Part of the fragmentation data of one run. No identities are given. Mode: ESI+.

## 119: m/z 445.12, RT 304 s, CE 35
m/z (Th)  INTENSITY
214.95    25
215.94    2
314.94    2
328.89    100
329.88    60
330.88    62
331.89    4
332.88    7
345.86    4
346.54    14
347.44    8
348.46    9
396.95    1
397.86    3
398.91    7
399.89    2
402.84    5
416.15    2
417.84    2
423.35    2
427.05    2
429.00    2

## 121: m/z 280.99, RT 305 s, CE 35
m/z (Th)  INTENSITY
239.81    100
240.73    1
256.88    1
257.56    7

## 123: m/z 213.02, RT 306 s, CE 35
m/z (Th)  INTENSITY
166.80    100
171.21    7
172.00    10
184.68    1
195.07    1

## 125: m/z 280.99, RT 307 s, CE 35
m/z (Th)  INTENSITY
239.85    100
257.48    9

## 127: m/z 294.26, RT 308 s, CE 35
m/z (Th)  INTENSITY
173.06    2
246.99    4
249.03    100
250.12    9

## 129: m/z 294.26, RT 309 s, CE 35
m/z (Th)  INTENSITY
173.10    2
247.10    3
249.03    100
250.14    9

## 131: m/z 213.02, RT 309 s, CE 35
m/z (Th)  INTENSITY
166.78    100
171.11    4
171.97    10
184.82    2

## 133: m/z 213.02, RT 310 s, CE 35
m/z (Th)  INTENSITY
166.86    100
171.12    6
171.84    10
184.44    2

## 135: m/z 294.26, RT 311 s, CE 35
m/z (Th)  INTENSITY
173.06    2
246.94    2
249.08    100
250.13    9

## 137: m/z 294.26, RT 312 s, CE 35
m/z (Th)  INTENSITY
173.06    3
247.10    2
249.05    100
250.09    9

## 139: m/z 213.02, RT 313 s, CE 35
m/z (Th)  INTENSITY
166.78    100
171.23    5
171.92    9
184.61    2

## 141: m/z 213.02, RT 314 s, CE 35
m/z (Th)  INTENSITY
166.81    100
171.21    4
171.99    11
184.75    1

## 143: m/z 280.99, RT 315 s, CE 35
m/z (Th)  INTENSITY
239.86    100
257.01    2
257.63    8

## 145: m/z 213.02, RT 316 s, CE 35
m/z (Th)  INTENSITY
166.84    100
171.28    6
172.01    12
184.68    1

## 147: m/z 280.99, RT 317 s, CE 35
m/z (Th)  INTENSITY
239.80    100
240.79    1
257.64    9

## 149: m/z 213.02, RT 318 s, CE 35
m/z (Th)  INTENSITY
166.85    100
171.04    4
171.85    11
184.53    2
191.35    1

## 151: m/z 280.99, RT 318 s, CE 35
m/z (Th)  INTENSITY
239.83    100
240.92    1
257.49    10

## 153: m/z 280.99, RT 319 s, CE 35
m/z (Th)  INTENSITY
239.83    100
240.98    1
256.83    1
257.54    10

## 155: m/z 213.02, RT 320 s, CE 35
m/z (Th)  INTENSITY
166.84    100
171.15    3
171.87    11
184.67    2

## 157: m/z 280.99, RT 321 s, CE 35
m/z (Th)  INTENSITY
239.81    100
240.75    1
257.08    3
257.69    7

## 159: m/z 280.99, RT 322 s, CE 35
m/z (Th)  INTENSITY
239.78    100
240.83    1
256.93    1
257.63    8

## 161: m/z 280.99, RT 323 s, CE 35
m/z (Th)  INTENSITY
239.81    100
257.49    9

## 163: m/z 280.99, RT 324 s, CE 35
m/z (Th)  INTENSITY
239.78    100
240.72    1
257.57    9

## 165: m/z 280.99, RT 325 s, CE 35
m/z (Th)  INTENSITY
239.85    100
240.88    1
256.84    2
257.56    8

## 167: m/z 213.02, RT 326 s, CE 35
m/z (Th)  INTENSITY
166.84    100
171.66    14
184.63    1

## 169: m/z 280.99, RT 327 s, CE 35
m/z (Th)  INTENSITY
239.83    100
241.00    1
257.54    9

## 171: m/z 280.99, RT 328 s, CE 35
m/z (Th)  INTENSITY
239.85    100
257.47    10

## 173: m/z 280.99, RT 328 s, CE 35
m/z (Th)  INTENSITY
239.82    100
257.01    2
257.66    8

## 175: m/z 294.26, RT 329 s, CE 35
m/z (Th)  INTENSITY
173.01    2
246.97    1
249.02    100
250.15    9

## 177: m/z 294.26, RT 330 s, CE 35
m/z (Th)  INTENSITY
173.08    3
247.11    1
249.05    100
250.21    8

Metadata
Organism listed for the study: Arabidopsis thaliana
MS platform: LTQ-FT (Thermo Fisher Scientific)
This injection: tissue: culture cell; organism: Arabidopsis thaliana; ecotype: T87
Project: Arabidopsis thaliana T87 culture cell metabolite analysis
